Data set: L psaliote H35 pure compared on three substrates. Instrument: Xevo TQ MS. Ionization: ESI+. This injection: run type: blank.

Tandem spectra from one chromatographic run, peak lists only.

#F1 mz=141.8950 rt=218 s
m/z	Int. %
60.988	18
61.085	2
62.930	2
102.014	100
102.049	1
102.096	3
103.016	5
103.957	18
104.010	2
104.019	5
120.025	12

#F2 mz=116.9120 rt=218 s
m/z	Int. %
77.038	100

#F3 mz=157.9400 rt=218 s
m/z	Int. %
91.001	33
112.076	100
116.029	62
117.048	60
119.003	43
120.025	68
120.984	27
122.074	49
129.074	45
138.037	51
141.072	49
143.038	55
145.089	30

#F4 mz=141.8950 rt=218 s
m/z	Int. %
60.987	13
62.929	1
102.014	100
103.014	6
103.021	2
103.955	13
103.962	4
120.023	7

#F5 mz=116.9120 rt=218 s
m/z	Int. %
65.036	100

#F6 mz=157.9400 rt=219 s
m/z	Int. %
98.064	25
102.017	29
105.068	46
118.032	46
130.070	73
131.087	27
132.048	100
140.055	52
142.088	31
145.053	35

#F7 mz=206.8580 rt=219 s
m/z	Int. %
72.938	28
84.958	72
92.047	11
96.960	45
106.072	9
113.970	19
119.084	13
123.962	10
125.980	15
126.955	49
128.956	45
138.962	100
148.956	43
149.060	10
161.128	9
166.961	82
167.146	15
167.928	15
168.009	16
168.967	18
169.010	23
169.042	52
173.041	9
187.028	11
188.060	27
189.037	29
190.975	14
192.051	26

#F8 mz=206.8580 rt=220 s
m/z	Int. %
84.961	48
96.049	20
96.958	43
111.982	54
114.973	30
114.998	39
120.956	45
122.974	19
124.054	14
128.954	37
138.966	51
151.031	24
153.060	17
156.970	16
163.036	16
164.035	21
164.070	26
166.962	100
167.961	26
168.024	25
168.078	13
168.139	14
169.006	14
169.015	17
169.040	29
169.050	42
179.112	15
204.125	17

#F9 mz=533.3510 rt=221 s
m/z	Int. %
58.042	12
58.066	10
73.030	19
87.046	10
89.060	100
90.065	9
103.040	11
133.086	50
177.108	36
201.118	23
208.976	14
248.942	10
341.983	14
366.419	17
400.932	10
412.946	11
413.776	9
419.372	16
427.830	13
441.271	11
441.835	12
447.774	21
454.237	10
482.914	18
494.308	20
494.340	13
519.160	20
527.810	10

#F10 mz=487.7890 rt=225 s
m/z	Int. %
73.030	95
86.064	16
89.062	100
117.127	15
123.045	10
133.086	95
134.090	13
163.086	19
177.114	48
198.105	26
199.025	39
217.031	17
295.976	25
317.896	14
319.987	14
325.956	13
330.404	11
366.998	9
371.237	13
386.833	12
388.854	9
402.958	11
403.096	9
405.973	13
409.923	14
415.251	62
440.002	12
445.050	11

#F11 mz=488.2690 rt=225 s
m/z	Int. %
73.030	75
89.056	28
133.088	100
177.112	66
185.106	22
199.022	22
205.109	38
235.909	29
270.815	23
280.008	27
286.004	33
314.845	30
318.790	23
340.900	74
344.888	39
357.974	35
359.947	24
364.019	62
365.088	21
369.911	26
400.073	27
405.455	29
405.967	31
409.216	46
415.242	21
415.264	48
447.170	52
481.305	27

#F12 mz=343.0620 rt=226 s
m/z	Int. %
153.082	8
171.024	23
171.048	18
172.864	6
175.194	10
181.045	6
185.004	8
189.038	13
193.079	15
211.055	7
215.050	9
215.861	6
217.859	6
235.867	6
237.071	100
237.103	8
238.069	12
238.077	7
255.077	19
256.084	8
256.925	7
258.997	9
260.959	9
268.893	16
268.967	6
304.076	7
304.954	6
325.082	18

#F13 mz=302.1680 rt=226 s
m/z	Int. %
129.879	24
144.946	33
145.054	18
170.989	18
172.863	25
173.867	33
177.088	22
177.165	28
178.999	43
182.843	19
200.958	49
211.059	37
215.094	18
218.870	31
221.867	24
221.962	22
223.850	30
223.867	100
224.035	49
236.999	25
247.068	29
256.921	18
259.071	27
262.155	20
283.115	18
285.184	20
287.014	22
288.147	39

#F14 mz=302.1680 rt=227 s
m/z	Int. %
129.880	15
165.122	7
171.123	9
172.864	10
173.867	10
182.840	14
189.043	8
190.866	9
190.955	7
197.038	11
204.955	9
214.915	7
215.052	15
218.870	12
220.929	7
222.873	11
223.863	62
223.876	18
241.067	11
242.933	23
242.979	10
258.071	8
259.077	100
260.081	17
260.950	8
264.029	11
283.895	7
291.140	9

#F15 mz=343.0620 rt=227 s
m/z	Int. %
111.044	17
155.071	100
156.069	15
172.059	13
172.860	40
173.079	64
173.868	44
174.088	16
175.057	42
188.913	11
208.939	11
217.862	24
227.003	11
237.069	11
238.077	20
242.953	11
255.023	37
258.882	12
258.949	40
262.958	20
262.979	13
264.045	14
281.113	11
283.126	12
301.127	16
302.081	15
302.163	11
305.099	36

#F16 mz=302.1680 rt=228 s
m/z	Int. %
105.033	21
114.947	9
134.091	12
145.047	10
149.922	31
169.997	11
171.057	27
173.080	9
179.061	9
182.840	15
188.941	17
189.049	10
199.096	8
215.085	18
217.851	11
222.951	8
223.867	64
223.919	17
224.022	9
226.140	8
231.916	13
258.894	7
259.076	100
259.161	14
262.852	8
263.078	19
283.044	9
284.179	18

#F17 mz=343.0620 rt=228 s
m/z	Int. %
111.048	23
127.077	10
155.071	66
172.863	23
173.080	100
182.867	10
188.910	16
190.874	12
216.916	11
217.108	36
217.942	15
233.019	15
237.069	14
239.124	15
254.949	16
256.955	16
257.134	17
257.993	13
258.873	13
258.954	17
259.861	12
265.103	15
272.938	11
277.910	16
284.067	12
300.104	13
303.101	12
327.129	25

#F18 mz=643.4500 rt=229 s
m/z	Int. %
76.047	17
89.058	100
91.918	26
95.081	32
130.844	18
131.944	22
133.087	51
158.092	18
183.873	23
220.825	18
244.947	43
280.334	40
392.838	14
394.373	19
395.776	14
409.119	17
445.484	16
451.127	14
474.855	24
491.899	21
504.334	17
561.445	34
584.639	15
591.554	23

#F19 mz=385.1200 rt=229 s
m/z	Int. %
105.037	9
132.961	10
154.045	21
190.111	9
197.038	12
210.886	23
215.086	32
219.078	17
229.107	15
254.873	11
259.076	100
259.142	9
271.949	14
275.014	11
281.096	11
283.189	10
297.994	20
300.896	18
303.050	10
303.890	9
305.065	10
307.113	21
326.890	19
338.937	11
345.014	19
346.017	11
350.981	9
368.243	33

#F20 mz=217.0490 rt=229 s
m/z	Int. %
77.038	6
81.073	8
92.902	12
93.901	5
95.967	6
96.962	100
97.967	6
114.976	9
115.031	5
128.948	19
130.044	6
133.928	59
137.988	56
148.015	7
155.073	10
159.123	7
160.001	11
161.096	8
163.082	23
173.069	5
175.100	5
176.999	13
178.013	13
179.106	11
180.108	6
197.975	16
201.046	12
217.051	9

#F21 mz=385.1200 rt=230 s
m/z	Int. %
111.043	18
171.060	35
202.099	20
215.081	18
219.077	15
241.061	22
243.210	17
247.124	17
255.869	27
258.871	21
259.077	100
265.017	30
273.203	26
282.347	18
284.183	28
284.995	16
287.918	20
291.841	21
297.159	25
300.066	56
306.838	18
313.227	44
323.143	34
329.025	21
329.082	29
329.168	30
341.057	26
349.064	16

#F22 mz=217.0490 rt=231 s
m/z	Int. %
92.901	12
94.966	8
96.962	86
98.075	11
111.984	8
122.984	23
126.952	8
128.950	12
131.928	7
133.929	100
134.925	10
135.986	9
137.988	62
138.964	13
141.010	10
142.067	12
152.985	10
155.028	10
155.066	32
155.078	13
158.923	14
159.020	10
161.130	7
168.113	9
173.084	7
178.067	17
196.029	9
201.045	7

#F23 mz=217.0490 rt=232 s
m/z	Int. %
92.053	7
92.902	18
95.966	5
96.963	100
100.954	8
111.043	10
122.033	8
128.949	17
133.927	65
134.106	5
134.929	24
135.054	5
135.923	15
136.010	7
137.988	65
141.014	6
151.943	12
153.048	6
154.964	5
155.073	7
156.024	6
156.979	5
172.859	6
178.012	27
178.053	8
180.115	7
201.050	11
203.086	5

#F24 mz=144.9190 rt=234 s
m/z	Int. %
62.928	10
62.987	4
64.928	5
65.037	13
69.961	4
78.997	7
86.023	3
88.983	21
91.052	5
102.012	3
103.018	21
103.956	100
104.955	3
105.952	28
106.028	3
106.137	9
107.048	9
119.086	6
121.970	4
123.974	4
128.048	3
129.018	8
130.015	11

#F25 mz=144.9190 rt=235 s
m/z	Int. %
62.931	9
78.998	4
86.021	8
86.026	9
102.009	17
103.018	8
103.950	43
103.958	100
104.961	21
105.957	49
121.023	5
130.010	48
131.064	6
132.081	6
133.067	7
143.076	5

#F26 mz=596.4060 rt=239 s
m/z	Int. %
89.060	48
114.016	45
133.088	62
136.008	29
149.905	26
156.919	26
164.997	30
212.161	27
227.862	28
230.251	61
232.255	40
307.009	26
331.180	31
334.377	37
343.342	33
404.492	29
441.528	30
458.347	68
459.867	32
479.358	100
479.740	27
493.820	36
528.143	30

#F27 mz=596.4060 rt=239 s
m/z	Int. %
73.030	35
89.059	33
102.068	78
133.085	38
182.056	29
271.907	50
340.179	55
389.880	42
409.987	35
411.953	32
412.817	41
414.437	29
427.165	30
427.980	52
438.136	38
455.105	65
465.738	31
474.289	36
478.882	31
482.553	100
486.895	36
494.780	49
495.531	38
508.828	46
509.922	36
514.944	43
515.060	30
561.001	37

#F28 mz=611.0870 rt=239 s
m/z	Int. %
50.071	60
87.045	51
89.066	61
112.861	66
113.841	56
119.023	50
139.021	57
145.020	55
177.111	76
194.876	55
225.926	83
242.866	59
248.131	50
299.280	49
379.938	48
403.944	52
443.791	50
485.007	71
489.109	66
490.482	50
501.834	100

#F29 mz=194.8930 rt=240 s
m/z	Int. %
63.002	4
67.950	3
72.938	35
72.980	4
72.987	4
78.995	4
79.002	5
93.069	3
101.960	6
106.994	46
111.969	9
112.004	2
113.965	100
114.020	6
114.051	8
114.082	3
114.964	3
114.970	3
116.979	88
125.048	7
130.011	3
135.045	8
155.029	4
155.085	4
157.999	38
158.010	26
158.116	3
179.116	7

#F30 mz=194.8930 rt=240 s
m/z	Int. %
72.940	43
72.988	3
78.997	8
88.979	3
94.043	5
97.009	4
97.966	3
98.053	9
106.989	30
106.998	12
111.966	4
111.978	4
112.963	5
112.976	3
113.964	100
114.970	5
115.952	6
116.978	94
135.042	3
143.028	3
146.109	8
155.025	3
156.030	6
158.004	44
160.927	7
166.138	3
175.058	4
175.987	3

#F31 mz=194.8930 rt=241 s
m/z	Int. %
60.989	3
63.004	9
70.957	3
72.937	37
72.983	3
78.997	7
88.983	3
106.993	42
107.048	4
108.051	2
108.980	2
111.940	2
111.967	3
112.968	8
113.965	100
116.977	93
125.006	3
130.976	3
135.007	2
135.044	6
138.062	2
155.028	6
155.042	2
155.971	2
157.164	3
158.003	45
173.031	2
173.041	6

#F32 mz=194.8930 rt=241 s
m/z	Int. %
72.938	50
72.990	8
78.996	13
88.976	4
88.984	4
97.974	4
106.985	10
106.994	33
110.977	4
111.970	9
111.985	7
113.963	100
113.985	4
114.029	6
114.969	5
115.938	5
115.978	4
116.976	98
117.048	6
124.971	3
135.044	5
138.965	3
152.065	3
155.036	3
158.003	52
158.092	4
178.071	4
180.087	5

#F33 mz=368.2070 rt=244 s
m/z	Int. %
159.030	8
159.178	14
216.011	8
217.160	9
226.881	10
231.170	10
254.865	11
255.848	15
264.115	10
267.027	11
280.986	25
281.895	12
285.164	16
288.969	10
310.947	9
313.898	8
326.186	16
326.969	19
327.078	100
328.077	51
329.095	11
330.883	9
331.210	8
333.157	9
352.876	25
355.055	28
355.069	10
356.066	17

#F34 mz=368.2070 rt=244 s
m/z	Int. %
99.048	10
160.891	7
213.020	7
218.902	8
226.871	20
235.158	9
242.897	18
249.876	11
257.121	7
259.931	8
268.876	8
270.821	11
280.993	7
283.151	13
284.200	7
286.169	8
288.958	16
301.371	9
308.934	11
309.034	10
310.937	8
326.194	20
327.077	100
327.192	11
328.090	20
339.072	9
345.225	8
353.197	8

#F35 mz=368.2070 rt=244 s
m/z	Int. %
158.911	11
182.041	13
193.007	10
195.867	15
210.881	12
211.087	11
235.886	14
263.864	11
264.963	15
266.997	18
267.876	25
268.878	26
269.142	12
280.988	38
285.005	19
285.164	17
286.897	18
298.127	10
310.933	23
326.977	31
327.074	100
327.088	37
327.296	23
328.084	27
328.185	11
331.112	10
351.197	13
368.204	23

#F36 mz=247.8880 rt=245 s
m/z	Int. %
60.990	6
118.923	3
122.976	3
132.022	4
144.037	10
144.919	14
153.074	5
160.913	5
164.999	6
166.964	10
167.984	4
173.037	4
183.058	4
187.058	3
188.905	100
192.003	5
192.967	5
192.984	10
196.025	4
205.989	4
206.915	51
209.007	7
209.036	12
213.062	5
229.022	4
232.205	4
233.977	12
234.087	8

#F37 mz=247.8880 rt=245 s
m/z	Int. %
144.916	34
148.057	7
148.934	11
159.915	8
160.989	7
161.925	7
164.968	7
165.959	6
167.007	7
173.020	6
181.990	7
188.024	10
188.904	100
189.903	10
192.974	8
192.984	7
204.030	5
205.016	16
205.922	8
206.039	6
206.174	9
206.915	54
207.920	17
209.002	14
209.035	7
210.013	11
219.056	7
221.049	9

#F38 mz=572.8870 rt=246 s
m/z	Int. %
75.093	93
89.062	46
97.954	72
108.903	45
115.938	52
127.829	60
128.960	53
129.012	55
133.087	56
188.826	41
205.956	50
218.133	72
222.805	58
240.029	100
302.293	51
315.988	85
413.450	45
424.792	47
444.459	42
450.529	47
453.863	51
467.356	55

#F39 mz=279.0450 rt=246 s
m/z	Int. %
93.898	5
145.014	7
193.918	8
199.023	5
201.046	100
202.047	6
213.896	9
223.003	6

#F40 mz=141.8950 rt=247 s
m/z	Int. %
60.987	25
61.050	1
62.930	3
100.954	2
100.966	3
102.013	100
103.016	5
103.956	28
104.009	1
120.026	8
121.966	1
123.057	2
129.068	2

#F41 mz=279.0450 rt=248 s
m/z	Int. %
149.024	7
193.047	22
193.931	9
201.048	100
202.058	6
237.077	6
238.011	6
245.020	6

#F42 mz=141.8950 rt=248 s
m/z	Int. %
60.988	21
102.014	100
102.070	2
102.110	2
103.021	7
103.956	22
105.073	1
120.024	6
121.973	2
126.129	2

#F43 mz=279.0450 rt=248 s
m/z	Int. %
149.025	21
166.929	5
192.994	7
193.044	9
197.906	7
201.045	100
202.050	14
237.077	9
240.940	6

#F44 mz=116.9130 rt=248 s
m/z	Int. %
90.049	100

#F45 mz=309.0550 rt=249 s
m/z	Int. %
102.095	18
109.985	23
114.092	18
141.009	16
145.021	16
149.020	33
151.889	22
193.051	69
194.977	33
206.914	32
207.906	20
209.867	23
212.872	25
223.876	23
226.927	19
227.031	20
227.048	22
229.059	31
229.107	47
229.859	27
241.883	60
265.076	100
267.954	19
269.100	69
271.113	17
271.149	49
284.166	20
305.988	21

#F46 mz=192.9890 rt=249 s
m/z	Int. %
72.939	82
72.994	5
105.072	4
109.946	4
109.962	4
110.961	3
112.988	2
113.965	100
114.964	18
121.035	4
122.974	2
124.964	2
128.959	3
132.961	19
135.042	8
135.092	4
141.968	2
149.024	48
150.037	4
151.960	4
151.979	5
153.012	21
154.014	3
154.938	2
155.027	13
155.976	8
164.110	7
175.053	4

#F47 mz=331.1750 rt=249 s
m/z	Int. %
81.074	38
172.865	38
197.926	76
202.911	37
203.841	50
208.928	37
214.922	38
215.088	34
217.859	35
230.060	53
232.918	61
232.943	52
244.978	92
246.992	57
249.071	57
250.924	53
250.955	79
251.057	36
252.828	51
259.971	57
268.921	40
275.909	100
285.972	40
289.043	42
292.988	54
311.674	57
313.938	55
316.776	35

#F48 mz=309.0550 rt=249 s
m/z	Int. %
130.983	17
133.926	17
138.883	20
149.021	70
170.984	65
173.138	100
183.894	28
188.907	47
193.029	17
193.049	30
209.921	39
221.879	18
223.876	25
226.878	27
227.042	53
229.100	49
232.064	17
241.889	37
247.113	17
248.988	19
252.112	18
267.102	18
269.043	33
269.102	26
270.047	21
271.107	64
271.127	35
271.164	23

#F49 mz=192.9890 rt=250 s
m/z	Int. %
72.939	33
96.964	2
97.973	2
105.072	4
107.969	2
109.947	9
109.976	2
113.937	4
113.964	100
114.074	2
114.111	3
125.965	4
130.962	9
135.046	10
135.091	2
141.971	2
147.152	3
149.016	6
149.028	15
150.024	2
151.049	2
154.007	2
155.027	12
155.974	2
156.024	3
158.105	2
176.099	2
176.111	3

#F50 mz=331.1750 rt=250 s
m/z	Int. %
113.972	23
124.934	51
157.963	19
160.863	18
185.919	26
186.866	22
197.928	100
204.917	31
204.951	30
206.008	29
222.962	35
230.917	33
231.918	19
232.920	56
246.853	20
246.870	22
247.939	17
248.925	39
249.066	48
250.108	45
250.920	38
251.953	22
254.955	28
261.912	43
264.970	18
274.986	40
299.835	42
301.127	29

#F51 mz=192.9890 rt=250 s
m/z	Int. %
69.945	4
70.936	3
72.937	24
79.039	4
79.049	4
87.000	3
107.054	4
108.972	5
109.949	8
109.969	6
110.015	8
110.075	5
111.986	5
112.971	7
113.964	100
133.068	4
135.042	7
137.020	3
149.022	23
149.132	4
150.972	6
151.032	6
152.018	3
153.057	4
154.006	8
155.029	20
160.053	4
166.100	5
